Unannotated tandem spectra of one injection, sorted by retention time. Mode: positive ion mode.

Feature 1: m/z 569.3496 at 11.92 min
<pre>
• [121.0644,13]
• [182.8876,5]
• [319.0868,5]
• [321.1164,4]
• [337.0225,12]
• [337.9725,3]
• [358.3214,3]
• [375.1611,4]
• [377.1771,3]
• [393.0849,11]
• [401.1033,8]
• [405.3145,18]
• [419.1107,13]
• [431.2199,6]
• [457.1625,40]
• [475.1717,82]
• [476.1767,4]
• [510.2799,19]
• [511.2839,100]
• [513.2234,42]
• [514.2291,5]
• [527.2760,8]
• [531.2350,57]
• [545.2848,5]
• [551.2001,10]
• [554.1646,8]
</pre>

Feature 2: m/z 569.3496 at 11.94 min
<pre>
• [393.0933,10]
• [449.1676,7]
• [457.2019,6]
• [495.0350,4]
• [509.3238,7]
• [510.3487,6]
• [511.3849,22]
• [513.2064,100]
• [514.3211,5]
• [527.3302,7]
• [551.2394,14]
• [552.2296,7]
• [554.2534,6]
• [560.3260,3]
</pre>

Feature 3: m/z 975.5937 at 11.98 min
<pre>
• [319.1102,11]
• [320.1113,7]
• [375.1714,94]
• [376.1748,100]
• [377.1777,35]
• [431.2338,29]
• [432.2378,40]
• [433.2403,18]
• [487.2999,3]
• [488.3006,6]
• [489.2993,3]
</pre>

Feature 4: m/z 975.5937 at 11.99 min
<pre>
• [263.0639,4]
• [319.1371,8]
• [320.0706,6]
• [375.1469,40]
• [376.1592,42]
• [377.1517,17]
• [431.2225,26]
• [432.2357,38]
• [433.2473,17]
• [487.3478,50]
• [488.3076,100]
• [489.2996,55]
</pre>

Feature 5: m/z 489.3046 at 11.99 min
<pre>
• [319.1076,5]
• [320.1123,19]
• [321.1148,21]
• [375.1697,9]
• [376.1747,62]
• [377.1776,100]
• [433.2407,11]
</pre>

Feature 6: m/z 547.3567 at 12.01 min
<pre>
• [487.2423,100]
• [488.0274,4]
• [491.0222,4]
• [529.2620,11]
• [530.3547,13]
• [531.1754,3]
• [538.3821,5]
</pre>

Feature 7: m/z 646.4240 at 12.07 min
<pre>
• [261.0898,25]
• [264.9798,11]
• [283.0204,39]
• [384.3983,28]
• [456.1263,11]
• [461.4496,18]
• [466.4500,28]
• [484.3348,26]
• [492.3672,15]
• [495.1062,24]
• [517.2833,37]
• [531.2272,56]
• [546.3113,48]
• [548.2333,40]
• [550.4072,23]
• [558.1390,35]
• [566.8105,17]
• [572.4668,34]
• [586.3779,35]
• [590.4579,18]
• [602.3533,65]
• [603.0416,25]
• [606.3944,24]
• [619.2191,17]
• [623.1431,21]
• [628.4515,100]
• [629.4444,72]
• [631.1219,79]
</pre>

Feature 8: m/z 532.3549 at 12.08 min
<pre>
• [319.1079,4]
• [375.1714,100]
• [431.2338,84]
• [487.2963,28]
• [532.3530,5]
</pre>

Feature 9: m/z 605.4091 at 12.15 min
<pre>
• [135.1311,5]
• [137.0581,6]
• [149.1007,6]
• [151.1172,6]
• [163.0231,6]
• [247.2039,15]
• [249.2488,10]
• [265.2119,94]
• [266.2621,5]
• [267.2345,38]
• [321.3639,22]
• [487.2783,9]
• [509.3334,10]
• [526.3697,6]
• [529.2589,9]
• [530.2880,6]
• [531.5171,21]
• [545.3739,30]
• [546.3392,37]
• [547.3574,100]
• [549.2432,37]
• [562.2536,29]
• [563.2442,10]
• [564.1893,6]
• [569.2975,6]
• [587.3834,14]
• [588.3310,9]
• [596.3099,7]
</pre>

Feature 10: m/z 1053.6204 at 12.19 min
<pre>
• [503.3393,17]
• [524.0974,9]
• [531.2838,23]
• [544.2761,19]
• [565.4214,16]
• [567.3497,15]
• [583.1968,16]
• [585.2113,13]
• [772.8552,11]
• [835.2942,9]
• [839.1157,15]
• [886.4750,8]
• [914.3510,8]
• [925.3739,15]
• [964.6023,21]
• [973.5537,8]
• [977.9303,9]
• [985.4575,8]
• [992.3630,17]
• [996.2958,24]
• [997.6282,100]
• [1009.5343,12]
• [1011.5614,9]
• [1017.3060,8]
• [1018.5006,9]
• [1026.1333,9]
• [1028.7010,10]
• [1035.3889,44]
</pre>

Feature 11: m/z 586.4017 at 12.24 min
<pre>
• [487.2874,29]
• [488.3010,3]
• [525.2922,31]
• [526.2732,100]
• [527.2577,20]
• [528.3248,6]
• [530.3069,7]
• [531.0876,12]
• [543.4533,4]
• [544.3510,7]
• [545.2045,39]
• [545.8836,5]
• [548.2901,4]
• [549.2785,4]
• [550.4816,4]
• [551.3029,4]
• [567.8043,4]
• [568.7074,26]
• [569.5278,57]
• [570.5820,3]
• [577.4544,8]
• [578.9591,6]
</pre>

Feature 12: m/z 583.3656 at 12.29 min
<pre>
• [90.9009,7]
• [97.0759,32]
• [127.9868,6]
• [172.8180,6]
• [201.9734,6]
• [222.0125,8]
• [243.8522,6]
• [306.3503,6]
• [311.7262,6]
• [354.9093,8]
• [357.2371,6]
• [375.1566,31]
• [403.7933,6]
• [431.2245,10]
• [488.1221,7]
• [523.6743,7]
• [525.2472,53]
• [543.2542,100]
• [546.3494,7]
• [561.2740,14]
• [563.3782,7]
</pre>

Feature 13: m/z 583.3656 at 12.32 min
<pre>
• [219.1984,5]
• [341.1963,6]
• [371.1633,5]
• [433.0917,7]
• [437.2162,7]
• [449.4597,8]
• [451.3374,5]
• [453.4613,5]
• [485.3835,5]
• [488.4787,5]
• [503.4766,8]
• [508.1068,5]
• [509.3360,7]
• [519.7522,7]
• [523.1064,22]
• [524.1341,11]
• [525.3364,100]
• [527.2579,11]
• [539.0845,11]
• [540.3107,5]
• [542.1214,8]
• [547.3768,13]
• [551.3739,6]
• [565.2844,85]
• [566.4684,14]
• [572.6254,7]
• [574.2552,5]
• [581.2123,5]
</pre>

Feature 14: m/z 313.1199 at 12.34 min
<pre>
• [129.0483,3]
• [142.1374,11]
• [159.0611,13]
• [187.0209,10]
• [193.1669,3]
• [207.1265,14]
• [215.1081,100]
• [235.0614,5]
• [257.1891,22]
• [295.1538,16]
</pre>

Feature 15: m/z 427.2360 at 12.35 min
<pre>
• [185.1188,35]
• [198.9661,79]
• [225.2377,29]
• [242.8278,30]
• [307.2296,73]
• [317.2527,33]
• [385.0367,25]
• [386.8413,43]
• [409.1737,18]
• [410.1666,100]
</pre>

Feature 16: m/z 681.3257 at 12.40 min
<pre>
• [184.0757,5]
• [195.0563,100]
• [358.3528,4]
• [439.1868,7]
• [455.6525,4]
• [468.4640,8]
• [478.1830,5]
• [496.4459,7]
• [531.2322,7]
• [561.4963,5]
• [571.6167,8]
• [595.9850,8]
• [603.1266,6]
• [607.1747,13]
• [618.4136,6]
• [619.2429,6]
• [620.1403,11]
• [621.2805,9]
• [622.2640,5]
• [623.1038,8]
• [624.9674,6]
• [637.2064,6]
• [639.3154,10]
• [640.1815,6]
• [641.3876,6]
• [649.7123,5]
• [663.1752,70]
• [664.3308,40]
</pre>

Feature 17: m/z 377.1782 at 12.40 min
<pre>
• [263.0460,3]
• [264.0497,11]
• [265.0518,15]
• [320.1120,26]
• [321.1149,80]
• [377.1776,100]
</pre>

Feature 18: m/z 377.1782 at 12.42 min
<pre>
• [265.1159,5]
• [319.2605,6]
• [320.1727,37]
• [321.0917,100]
</pre>

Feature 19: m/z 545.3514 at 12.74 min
<pre>
• [184.1944,9]
• [193.0798,8]
• [333.1838,7]
• [357.4269,8]
• [370.9556,16]
• [385.3081,27]
• [387.0855,7]
• [405.3846,17]
• [445.7961,12]
• [458.1072,12]
• [483.4002,11]
• [484.3300,21]
• [485.1596,23]
• [486.1150,9]
• [487.3824,28]
• [488.8093,12]
• [496.7922,8]
• [499.5949,12]
• [501.5488,25]
• [504.3019,7]
• [509.1441,28]
• [509.8706,8]
• [515.2474,7]
• [526.2209,15]
• [527.3071,100]
• [528.1178,32]
• [528.7444,7]
• [536.0204,11]
</pre>

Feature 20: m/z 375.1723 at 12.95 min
<pre>
• [263.0464,46]
• [319.1090,100]
• [375.1715,58]
</pre>

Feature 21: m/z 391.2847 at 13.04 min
<pre>
• [113.1128,23]
• [115.8492,13]
• [137.0670,14]
• [142.9677,10]
• [148.9614,78]
• [162.8533,19]
• [195.1787,91]
• [206.0506,12]
• [206.9788,26]
• [237.2022,38]
• [240.9183,10]
• [261.0574,21]
• [279.1629,76]
• [285.2756,17]
• [294.2160,23]
• [302.9978,13]
• [312.1280,14]
• [320.3912,10]
• [328.9659,27]
• [331.4092,37]
• [332.9333,20]
• [335.0535,82]
• [347.0020,17]
• [348.1093,34]
• [349.2010,10]
• [356.4288,26]
• [373.2431,100]
• [374.1253,46]
</pre>

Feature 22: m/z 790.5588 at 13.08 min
<pre>
• [227.2670,3]
• [359.3582,4]
• [506.3536,4]
• [507.3062,6]
• [508.1727,6]
• [517.7696,5]
• [524.4661,5]
• [531.5276,6]
• [605.6869,100]
• [692.5393,13]
• [698.4670,4]
• [705.3179,10]
• [716.4351,3]
• [728.0383,5]
• [732.0292,5]
• [733.6727,6]
• [754.4504,8]
• [771.6222,3]
• [772.3016,8]
• [773.5588,40]
</pre>

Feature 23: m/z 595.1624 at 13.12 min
<pre>
• [159.0984,3]
• [223.0560,5]
• [271.3026,11]
• [279.1520,15]
• [283.0306,6]
• [335.2321,47]
• [389.1073,10]
• [407.0787,8]
• [415.2973,51]
• [449.4960,5]
• [483.0812,15]
• [502.3409,7]
• [509.1376,6]
• [510.1479,5]
• [537.3674,4]
• [539.1698,100]
• [540.2114,5]
• [550.7952,3]
• [559.1904,5]
• [565.2343,48]
• [566.2915,6]
• [576.3874,4]
• [577.3199,21]
• [578.2803,4]
• [586.9862,9]
</pre>

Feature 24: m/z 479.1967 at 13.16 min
<pre>
• [339.1096,3]
• [367.1439,3]
• [423.1208,100]
• [424.1341,10]
• [447.1584,17]
</pre>

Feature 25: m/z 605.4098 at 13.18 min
<pre>
• [149.1856,7]
• [265.2711,43]
• [267.2439,15]
• [321.2883,12]
• [363.2914,6]
• [405.3797,5]
• [473.2520,7]
• [499.2045,5]
• [507.4807,6]
• [509.4272,7]
• [519.6508,6]
• [523.3762,6]
• [529.2741,9]
• [531.7092,15]
• [532.4617,4]
• [544.8640,14]
• [545.6650,11]
• [546.3675,18]
• [547.3339,100]
• [549.2721,19]
• [558.2521,5]
• [560.1450,5]
• [561.0222,9]
• [562.3896,16]
• [563.4314,6]
• [570.8842,5]
• [587.2031,34]
• [588.2391,25]
</pre>

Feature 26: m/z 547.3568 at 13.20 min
<pre>
• [208.0439,6]
• [209.0859,4]
• [449.3320,4]
• [487.3094,79]
• [488.2912,7]
• [491.0356,4]
• [503.3250,3]
• [517.3217,4]
• [529.2126,48]
• [530.3801,100]
• [531.6639,5]
</pre>

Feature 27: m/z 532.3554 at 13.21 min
<pre>
• [195.0024,8]
• [288.9088,8]
• [300.9087,4]
• [317.9122,4]
• [319.1096,3]
• [320.1123,3]
• [322.9146,5]
• [339.2885,4]
• [347.9218,9]
• [375.1718,55]
• [376.1751,99]
• [415.8574,4]
• [431.2335,26]
• [432.2373,100]
• [474.8710,25]
• [487.2971,4]
• [488.2999,43]
• [492.8820,9]
</pre>

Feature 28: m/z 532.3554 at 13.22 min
<pre>
• [431.2292,5]
• [432.2372,18]
• [487.4031,13]
• [488.3019,100]
</pre>

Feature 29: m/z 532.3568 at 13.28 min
<pre>
• [319.1086,5]
• [375.1717,100]
• [431.2340,86]
• [487.2964,32]
• [532.3528,5]
</pre>

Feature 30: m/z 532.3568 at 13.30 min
<pre>
• [431.2580,21]
• [487.3231,100]
</pre>

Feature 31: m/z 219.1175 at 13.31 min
<pre>
• [91.0247,100]
• [141.0607,67]
• [145.1114,3]
• [157.1835,12]
• [178.1062,18]
• [201.2239,13]
• [201.8380,4]
• [215.0470,5]
</pre>

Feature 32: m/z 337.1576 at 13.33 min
<pre>
• [107.0935,38]
• [231.2555,32]
• [245.1360,79]
• [247.1801,39]
• [259.1141,24]
• [275.9373,17]
• [293.0572,100]
• [330.0886,27]
</pre>

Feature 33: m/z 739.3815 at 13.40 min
<pre>
• [424.2170,34]
• [438.3868,24]
• [500.4402,31]
• [520.3359,10]
• [531.3033,11]
• [600.1968,30]
• [634.5231,13]
• [641.5272,37]
• [657.1951,33]
• [665.1783,34]
• [665.9474,17]
• [678.9026,21]
• [683.4595,20]
• [684.4280,23]
• [693.1901,14]
• [697.1322,51]
• [708.4727,40]
• [709.2104,18]
• [710.6641,23]
• [712.0254,17]
• [717.1667,33]
• [719.4109,28]
• [721.4850,100]
• [722.2679,33]
• [724.9264,60]
• [726.1097,31]
• [727.2474,30]
• [733.3796,39]
</pre>

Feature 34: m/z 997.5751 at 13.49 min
<pre>
• [431.2201,6]
• [509.2779,58]
• [510.2814,100]
• [511.2848,55]
</pre>

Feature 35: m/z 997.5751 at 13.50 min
<pre>
• [509.3502,57]
• [510.2608,63]
• [511.3225,59]
• [671.2674,4]
• [908.0535,5]
• [935.6937,7]
• [940.0654,11]
• [940.7223,53]
• [941.6603,100]
• [942.6013,11]
• [979.7162,10]
</pre>

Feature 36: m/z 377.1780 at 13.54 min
<pre>
• [263.0462,18]
• [264.0498,60]
• [265.0521,83]
• [320.1125,33]
• [321.1150,100]
• [377.1780,31]
</pre>

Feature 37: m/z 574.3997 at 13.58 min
<pre>
• [201.0430,4]
• [246.2331,8]
• [389.2830,11]
• [397.1855,11]
• [402.3371,4]
• [419.2449,4]
• [427.3317,11]
• [431.2867,19]
• [442.2855,4]
• [460.4503,6]
• [486.6729,15]
• [487.4418,100]
• [488.2357,14]
• [496.4730,5]
• [499.3522,5]
• [512.0114,8]
• [516.3843,12]
• [529.6153,4]
• [530.5115,5]
• [532.6838,9]
• [544.3627,8]
• [546.3687,4]
• [547.1046,15]
• [556.2697,46]
• [557.3074,11]
• [562.8641,14]
• [565.9945,10]
• [574.3945,83]
</pre>

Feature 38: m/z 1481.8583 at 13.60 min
<pre>
• [939.6349,12]
• [995.0576,5]
• [995.6877,100]
• [996.6743,6]
• [1248.4963,5]
• [1249.5552,4]
• [1425.9031,32]
</pre>

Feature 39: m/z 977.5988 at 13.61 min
<pre>
• [107.1329,4]
• [142.8230,4]
• [276.7057,5]
• [280.3019,4]
• [319.1074,20]
• [320.1125,30]
• [321.1151,27]
• [322.1161,11]
• [375.1753,40]
• [376.1755,100]
• [377.1775,94]
• [378.1806,42]
• [379.1826,7]
• [408.1404,4]
• [431.2228,10]
• [432.2351,13]
• [434.2434,6]
• [436.4339,5]
• [560.7864,5]
• [585.9558,4]
• [665.9470,4]
• [717.5330,4]
• [765.5308,5]
• [799.2228,5]
• [902.9535,5]
</pre>

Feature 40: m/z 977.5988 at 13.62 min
<pre>
• [263.1057,3]
• [319.1148,6]
• [320.1920,7]
• [321.0716,11]
• [375.1901,38]
• [376.2209,33]
• [377.1714,44]
• [378.1516,36]
• [379.0537,7]
• [431.3092,6]
• [432.2889,31]
• [433.2861,50]
• [434.3113,34]
• [435.2380,7]
• [487.3748,13]
• [488.2887,72]
• [489.3091,100]
• [490.4053,80]
• [491.3726,26]
• [786.4338,3]
• [892.0486,3]
• [921.3279,4]
• [942.0729,4]
• [959.6299,5]
</pre>

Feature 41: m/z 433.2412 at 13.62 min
<pre>
• [98.9842,100]
• [208.9529,9]
• [210.9498,11]
• [264.0489,4]
• [319.1071,3]
• [320.1124,13]
• [321.1150,17]
• [376.1759,8]
• [377.1778,27]
</pre>

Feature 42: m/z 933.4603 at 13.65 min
<pre>
• [154.1971,5]
• [161.0359,56]
• [179.0460,17]
• [259.0133,24]
• [319.1090,11]
• [335.0429,45]
• [375.1713,100]
• [391.1066,98]
• [415.3487,5]
• [431.2306,36]
• [447.1685,95]
• [479.8080,6]
• [487.2897,8]
• [493.1059,5]
• [531.2537,11]
• [545.3475,5]
• [550.2750,6]
• [596.1334,7]
</pre>

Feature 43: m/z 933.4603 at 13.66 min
<pre>
• [335.0342,6]
• [375.1423,17]
• [391.1133,27]
• [431.3061,16]
• [447.1899,100]
• [487.3147,38]
</pre>

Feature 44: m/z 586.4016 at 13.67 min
<pre>
• [261.0498,3]
• [431.3769,10]
• [487.3749,43]
• [488.4224,6]
• [501.2589,5]
• [525.3052,50]
• [526.2665,100]
• [527.2875,20]
• [530.0141,11]
• [531.0931,4]
• [545.2650,49]
• [550.4164,5]
• [562.6198,3]
• [567.9267,8]
• [568.9639,15]
• [569.6040,38]
• [577.9795,5]
</pre>

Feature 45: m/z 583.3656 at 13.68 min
<pre>
• [293.1801,3]
• [409.2655,4]
• [429.4570,3]
• [449.2631,4]
• [487.3887,9]
• [496.2751,4]
• [497.2852,4]
• [499.7109,7]
• [501.4295,5]
• [507.5885,4]
• [509.1835,7]
• [509.9545,3]
• [523.4349,4]
• [525.2265,100]
• [526.2941,5]
• [527.1712,22]
• [528.3568,8]
• [529.3364,7]
• [532.3489,6]
• [533.4970,4]
• [535.6122,4]
• [537.2499,4]
• [539.3619,5]
• [540.3417,4]
• [547.3087,9]
• [551.3853,5]
• [565.3419,30]
• [566.4493,26]
</pre>

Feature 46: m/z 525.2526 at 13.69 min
<pre>
• [93.9434,4]
• [134.8438,3]
• [200.8462,3]
• [278.1577,3]
• [329.7261,3]
• [340.2920,12]
• [356.7766,3]
• [375.1675,4]
• [451.3564,3]
• [469.2043,6]
• [525.2465,100]
</pre>

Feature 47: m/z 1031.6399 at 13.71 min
<pre>
• [488.3027,3]
• [528.5279,4]
• [547.1255,4]
• [548.1820,4]
• [610.1899,4]
• [701.5201,4]
• [745.2716,4]
• [794.5571,4]
• [920.3759,5]
• [926.2487,5]
• [947.3169,3]
• [971.1923,5]
• [974.5454,33]
• [975.4989,100]
• [976.5652,26]
• [985.1410,5]
• [987.3619,4]
• [988.4209,13]
• [992.4506,4]
• [995.5288,8]
• [996.6906,10]
• [999.9454,6]
• [1000.9412,6]
• [1006.1926,4]
• [1013.0188,7]
• [1013.6414,8]
• [1014.4655,14]
• [1015.6483,3]
</pre>

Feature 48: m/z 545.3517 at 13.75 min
<pre>
• [184.0751,93]
• [185.1533,24]
• [238.1829,5]
• [255.3132,6]
• [312.2110,6]
• [334.1014,4]
• [341.1986,3]
• [353.9763,4]
• [369.2191,6]
• [384.4239,4]
• [400.2112,4]
• [404.0302,3]
• [448.1921,3]
• [458.2151,12]
• [460.8725,5]
• [468.5056,4]
• [485.5177,13]
• [487.0702,4]
• [489.1923,3]
• [491.3711,3]
• [502.2080,7]
• [510.2028,3]
• [516.6519,3]
• [526.6119,97]
• [527.3395,100]
• [528.1636,10]
• [545.3496,42]
</pre>

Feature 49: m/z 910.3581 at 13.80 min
<pre>
• [257.2877,20]
• [422.1877,17]
• [450.7063,16]
• [531.7019,21]
• [570.3805,30]
• [578.2740,27]
• [724.8911,33]
• [725.6243,17]
• [774.1058,14]
• [791.4357,29]
• [795.4915,37]
• [807.4010,14]
• [810.9080,14]
• [814.3911,28]
• [823.4354,16]
• [825.4587,16]
• [829.4360,19]
• [830.6311,25]
• [833.2828,28]
• [838.5673,31]
• [847.1313,17]
• [850.3453,44]
• [857.1235,13]
• [890.8425,18]
• [891.7963,41]
• [892.8165,100]
• [893.7194,63]
• [896.6979,24]
</pre>

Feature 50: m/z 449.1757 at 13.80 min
<pre>
• [161.0359,47]
• [162.0394,21]
• [163.0403,17]
• [179.0464,16]
• [180.0498,8]
• [181.0511,5]
• [243.0191,4]
• [259.0113,4]
• [261.0171,5]
• [335.0437,7]
• [336.0471,24]
• [337.0492,44]
• [392.1094,26]
• [393.1122,100]
• [449.1751,48]
</pre>

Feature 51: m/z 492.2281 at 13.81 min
<pre>
• [161.0358,10]
• [335.0435,17]
• [391.1066,98]
• [447.1686,100]
</pre>

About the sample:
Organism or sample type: Homo sapiens
MS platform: LTQ Orbitrap Velos
Time: 7 h
Extract: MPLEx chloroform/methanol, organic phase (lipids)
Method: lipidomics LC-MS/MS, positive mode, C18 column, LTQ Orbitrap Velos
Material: cultured lung cells, lipid extract
Treatment: pandemic H1N1 influenza virus (Cal04)
Strain: Calu-3
Project: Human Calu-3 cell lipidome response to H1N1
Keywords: omics, lipidomics, H7N9
